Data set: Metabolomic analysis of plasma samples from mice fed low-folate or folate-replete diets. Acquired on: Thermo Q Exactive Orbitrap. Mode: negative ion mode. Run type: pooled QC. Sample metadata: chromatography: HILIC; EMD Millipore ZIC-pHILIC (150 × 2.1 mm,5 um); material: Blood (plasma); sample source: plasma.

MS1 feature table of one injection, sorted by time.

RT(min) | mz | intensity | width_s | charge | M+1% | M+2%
2.19 | 227.130 | 1.3e5 | 21 | - | - | -
2.19 | 210.114 | 1.2e5 | 14 | - | - | -
2.19 | 359.209 | 1.2e5 | 9 | - | - | -
2.19 | 211.098 | 1.2e5 | 21 | - | - | -
2.19 | 285.171 | 1.2e5 | 7 | - | - | -
2.19 | 270.172 | 1.0e5 | 12 | - | - | -
2.19 | 213.114 | 9.8e4 | 10 | - | - | -
2.19 | 313.203 | 9.8e4 | 7 | - | - | -
2.19 | 197.119 | 9.6e4 | 12 | - | - | -
2.19 | 387.204 | 9.3e4 | 9 | - | - | -
2.19 | 139.077 | 9.1e4 | 8 | - | - | -
2.19 | 325.203 | 8.9e4 | 18 | - | - | -
2.19 | 335.172 | 8.4e4 | 7 | - | - | -
2.19 | 305.177 | 8.3e4 | 8 | - | - | -
2.19 | 213.077 | 8.2e4 | 21 | - | - | -
2.19 | 246.208 | 7.7e4 | 9 | - | - | -
2.19 | 201.077 | 6.5e4 | 19 | - | - | -
2.21 | 128.085 | 4.7e5 | 3 | - | - | -
2.21 | 293.107 | 4.5e5 | 5 | - | - | -
2.21 | 212.130 | 4.0e5 | 7 | - | - | -
2.21 | 298.167 | 4.0e5 | 6 | - | - | -
2.21 | 243.124 | 3.6e5 | 5 | - | - | -
2.21 | 182.046 | 2.8e5 | 14 | - | - | -
2.21 | 277.112 | 2.6e5 | 6 | - | - | -
2.21 | 428.113 | 2.4e5 | 5 | - | - | -
2.21 | 163.077 | 2.4e5 | 7 | - | - | -
2.21 | 380.258 | 2.3e5 | 8 | - | - | -
2.21 | 207.013 | 2.1e5 | 13 | - | - | -
2.21 | 237.134 | 2.1e5 | 6 | - | - | -
2.21 | 189.114 | 2.0e5 | 8 | - | - | -
2.21 | 526.351 | 2.0e5 | 5 | - | - | -
2.21 | 163.041 | 2.0e5 | 13 | - | - | -
2.21 | 134.085 | 2.0e5 | 5 | - | - | -
2.21 | 246.099 | 1.7e5 | 5 | - | - | -
2.21 | 279.161 | 1.7e5 | 3 | - | - | -
2.21 | 491.339 | 1.7e5 | 5 | - | - | -
2.21 | 271.156 | 1.6e5 | 8 | - | - | -
2.21 | 185.082 | 1.3e5 | 52 | - | - | -
2.21 | 184.098 | 1.3e5 | 8 | - | - | -
2.21 | 244.119 | 1.3e5 | 6 | - | - | -
2.21 | 154.088 | 1.3e5 | 14 | - | - | -
2.21 | 337.134 | 1.2e5 | 10 | - | - | -
2.21 | 393.266 | 1.2e5 | 8 | - | - | -
2.21 | 227.093 | 1.1e5 | 9 | - | - | -
2.21 | 215.093 | 1.1e5 | 14 | - | - | -
2.21 | 341.198 | 1.1e5 | 15 | - | - | -
2.21 | 289.130 | 1.1e5 | 10 | - | - | -
2.21 | 171.067 | 9.7e4 | 114 | - | - | -
2.21 | 345.193 | 8.9e4 | 6 | - | - | -
2.21 | 347.136 | 8.7e4 | 7 | - | - | -
2.21 | 181.088 | 8.6e4 | 10 | - | - | -
2.21 | 125.097 | 7.7e4 | 14 | - | - | -
2.21 | 323.093 | 7.0e4 | 5 | - | - | -
2.21 | 272.151 | 6.7e4 | 8 | - | - | -
2.21 | 215.003 | 6.6e4 | 10 | - | - | -
2.23 | 429.178 | 3.4e5 | 7 | - | - | -
2.23 | 171.050 | 2.1e5 | 6 | - | - | -
2.23 | 400.199 | 1.7e5 | 6 | - | - | -
2.23 | 228.125 | 1.5e5 | 14 | - | - | -
2.23 | 512.335 | 1.3e5 | 5 | - | - | -
2.23 | 230.140 | 1.2e5 | 53 | - | - | -
2.23 | 859.538 | 6.2e4 | 16 | - | - | -
2.25 | 321.148 | 2.8e5 | 9 | - | - | -
2.25 | 243.161 | 2.2e5 | 13 | - | - | -
2.25 | 261.135 | 1.2e5 | 12 | - | - | -
2.25 | 170.083 | 1.1e5 | 22 | - | - | -
2.25 | 164.072 | 1.0e5 | 16 | - | - | -
2.25 | 277.130 | 9.4e4 | 14 | - | - | -
2.27 | 202.109 | 2.7e5 | 16 | - | - | -
2.27 | 133.087 | 9.7e4 | 20 | - | - | -
2.27 | 216.110 | 6.6e4 | 9 | - | - | -
2.27 | 328.123 | 6.2e4 | 11 | - | - | -
2.27 | 858.529 | 5.9e4 | 22 | - | - | -
2.27 | 128.997 | 5.4e4 | 110 | - | - | -
2.27 | 310.131 | 5.3e4 | 16 | - | - | -
2.29 | 242.050 | 1.8e5 | 12 | - | - | -
2.29 | 191.020 | 7.2e4 | 15 | - | - | -
2.31 | 116.929 | 1.7e5 | 78 | - | - | -
2.31 | 149.010 | 3.7e4 | 16 | - | - | -
2.33 | 232.024 | 9.0e4 | 14 | - | - | -
2.33 | 226.018 | 6.8e4 | 5 | - | - | -
2.33 | 167.072 | 3.8e4 | 15 | - | - | -
2.34 | 390.054 | 7.2e4 | 14 | - | - | -
2.36 | 213.964 | 2.1e5 | 14 | - | - | -
2.36 | 203.003 | 1.4e5 | 14 | - | - | -
2.36 | 125.901 | 1.3e5 | 11 | - | - | -
2.36 | 94.982 | 5.5e4 | 7 | - | - | -
2.36 | 185.130 | 4.7e4 | 16 | - | - | -
2.38 | 146.025 | 1.3e5 | 18 | - | - | -
2.38 | 239.998 | 7.1e4 | 9 | - | - | -
2.38 | 201.133 | 6.7e4 | 39 | - | - | -
2.38 | 762.514 | 3.9e4 | 45 | - | - | -
2.40 | 173.051 | 6.7e4 | 13 | - | - | -
2.40 | 173.002 | 6.5e4 | 14 | - | - | -
2.40 | 188.003 | 6.1e4 | 16 | - | - | -
2.40 | 112.986 | 5.2e4 | 12 | - | - | -
2.40 | 184.062 | 5.1e4 | 9 | - | - | -
2.42 | 79.957 | 1.7e5 | 16 | - | - | -
2.42 | 248.974 | 1.1e5 | 203 | - | - | -
2.42 | 92.984 | 7.9e4 | 28 | - | - | -
2.42 | 164.036 | 3.8e4 | 20 | - | - | -
2.42 | 784.590 | 3.7e4 | 33 | - | - | -
2.44 | 93.035 | 3.8e5 | 11 | - | - | -
2.44 | 149.001 | 1.5e5 | 14 | 1 | 18 | -
2.44 | 873.676 | 4.6e4 | 37 | - | - | -
2.46 | 130.088 | 1.1e5 | 33 | - | - | -
2.46 | 224.023 | 8.8e4 | 31 | - | - | -
2.46 | 764.570 | 5.0e4 | 45 | - | - | -
2.46 | 742.542 | 4.3e4 | 19 | - | - | -
2.48 | 137.025 | 2.7e5 | 15 | - | - | -
2.48 | 173.991 | 2.2e5 | 14 | - | - | -
2.48 | 136.017 | 5.8e4 | 15 | - | - | -
2.50 | 125.061 | 5.4e4 | 37 | - | - | -
2.50 | 766.544 | 4.1e4 | 33 | - | - | -
2.52 | 469.130 | 3.7e4 | 14 | - | - | -
2.52 | 128.072 | 3.6e4 | 31 | - | - | -
2.54 | 74.991 | 1.2e5 | 21 | - | - | -
2.54 | 227.998 | 1.1e5 | 14 | - | - | -
2.56 | 94.983 | 6.1e4 | 11 | - | - | -
2.58 | 165.056 | 3.6e5 | 21 | - | - | -
2.58 | 171.013 | 2.2e5 | 16 | - | - | -
2.60 | 187.062 | 1.1e5 | 24 | - | - | -
2.60 | 203.076 | 8.9e4 | 33 | - | - | -
2.60 | 180.034 | 8.5e4 | 16 | - | - | -
2.60 | 92.022 | 7.2e4 | 19 | - | - | -
2.60 | 93.001 | 5.1e4 | 19 | - | - | -
2.60 | 147.046 | 5.1e4 | 25 | - | - | -
2.62 | 193.070 | 2.8e5 | 28 | - | - | -
2.62 | 253.051 | 7.6e4 | 13 | - | - | -
2.62 | 212.003 | 6.7e4 | 12 | - | - | -
2.62 | 150.056 | 3.6e4 | 34 | - | - | -
2.64 | 74.025 | 9.0e4 | 33 | - | - | -
2.64 | 167.002 | 4.4e4 | 8 | - | - | -
2.64 | 245.104 | 4.3e4 | 41 | - | - | -
2.64 | 167.837 | 3.6e4 | 32 | - | - | -
2.66 | 249.023 | 4.7e5 | 13 | 1 | 14 | -
2.66 | 230.997 | 2.0e5 | 13 | - | - | -
2.66 | 202.018 | 1.6e5 | 12 | - | - | -
2.66 | 321.045 | 7.2e4 | 11 | - | - | -
2.66 | 243.180 | 3.9e4 | 15 | - | - | -
2.66 | 515.288 | 3.6e4 | 8 | - | - | -
2.66 | 251.129 | 3.6e4 | 25 | - | - | -
2.68 | 213.044 | 1.1e5 | 15 | - | - | -
2.68 | 187.008 | 4.0e4 | 14 | - | - | -
2.68 | 466.309 | 3.7e4 | 60 | - | - | -
2.70 | 228.206 | 3.8e4 | 22 | - | - | -
2.70 | 148.041 | 3.8e4 | 24 | - | - | -
2.70 | 833.523 | 3.5e4 | 28 | - | - | -
2.72 | 98.025 | 1.4e5 | 27 | - | - | -
2.72 | 181.992 | 8.9e4 | 12 | - | - | -
2.72 | 248.006 | 8.2e4 | 12 | - | - | -
2.72 | 192.064 | 4.6e4 | 6 | - | - | -
2.72 | 273.066 | 4.1e4 | 19 | - | - | -
2.72 | 395.993 | 4.1e4 | 27 | - | - | -
2.72 | 169.834 | 3.8e4 | 33 | - | - | -
2.74 | 194.906 | 3.0e5 | 103 | - | - | -
2.74 | 220.066 | 6.1e4 | 27 | - | - | -
2.74 | 203.083 | 4.6e4 | 20 | - | - | -
2.76 | 143.035 | 2.2e5 | 34 | - | - | -
2.76 | 173.987 | 2.2e5 | 11 | - | - | -
2.76 | 219.172 | 4.6e4 | 9 | - | - | -
2.78 | 366.033 | 1.6e5 | 24 | - | - | -
2.78 | 195.906 | 5.0e4 | 73 | - | - | -
2.78 | 183.078 | 4.4e4 | 21 | - | - | -
2.78 | 861.556 | 3.6e4 | 88 | - | - | -
2.80 | 102.064 | 6.2e4 | 30 | - | - | -
2.82 | 272.884 | 8.9e4 | 87 | - | - | -
2.82 | 226.018 | 5.5e4 | 13 | - | - | -
2.82 | 159.086 | 4.5e4 | 31 | - | - | -
2.86 | 376.038 | 9.3e4 | 28 | - | - | -
2.86 | 98.956 | 8.5e4 | 9 | - | - | -
2.86 | 189.986 | 3.9e4 | 7 | - | - | -
2.86 | 200.174 | 3.5e4 | 182 | - | - | -
2.88 | 112.041 | 1.4e5 | 34 | - | - | -
2.88 | 109.030 | 1.4e5 | 11 | - | - | -
2.88 | 249.089 | 1.0e5 | 26 | - | - | -
2.89 | 125.900 | 1.1e5 | 9 | - | - | -
2.89 | 178.966 | 5.7e4 | 11 | - | - | -
2.89 | 204.982 | 3.8e4 | 9 | - | - | -
2.91 | 167.035 | 5.8e4 | 12 | - | - | -
2.91 | 91.055 | 3.8e4 | 18 | - | - | -
2.93 | 194.050 | 7.3e4 | 21 | - | - | -
2.93 | 215.998 | 6.5e4 | 11 | - | - | -
2.93 | 233.104 | 6.1e4 | 41 | - | - | -
2.95 | 279.996 | 3.8e5 | 13 | - | - | -
2.95 | 241.120 | 6.2e4 | 41 | - | - | -
2.95 | 214.085 | 4.7e4 | 19 | - | - | -
2.95 | 281.992 | 3.8e4 | 13 | - | - | -
2.95 | 121.077 | 3.7e4 | 23 | - | - | -
2.97 | 156.067 | 1.5e5 | 28 | - | - | -
2.97 | 98.949 | 1.2e5 | 10 | - | - | -
2.97 | 429.178 | 1.1e5 | 14 | 1 | 25 | -
2.97 | 400.099 | 7.6e4 | 33 | - | - | -
2.97 | 328.123 | 5.0e4 | 13 | - | - | -
2.97 | 491.339 | 4.5e4 | 18 | - | - | -
2.97 | 224.093 | 4.0e4 | 51 | - | - | -
2.97 | 400.199 | 4.0e4 | 17 | - | - | -
2.99 | 216.125 | 4.2e5 | 31 | 1 | 11 | -
2.99 | 121.041 | 2.1e5 | 13 | - | - | -
2.99 | 337.040 | 1.3e5 | 21 | - | - | -
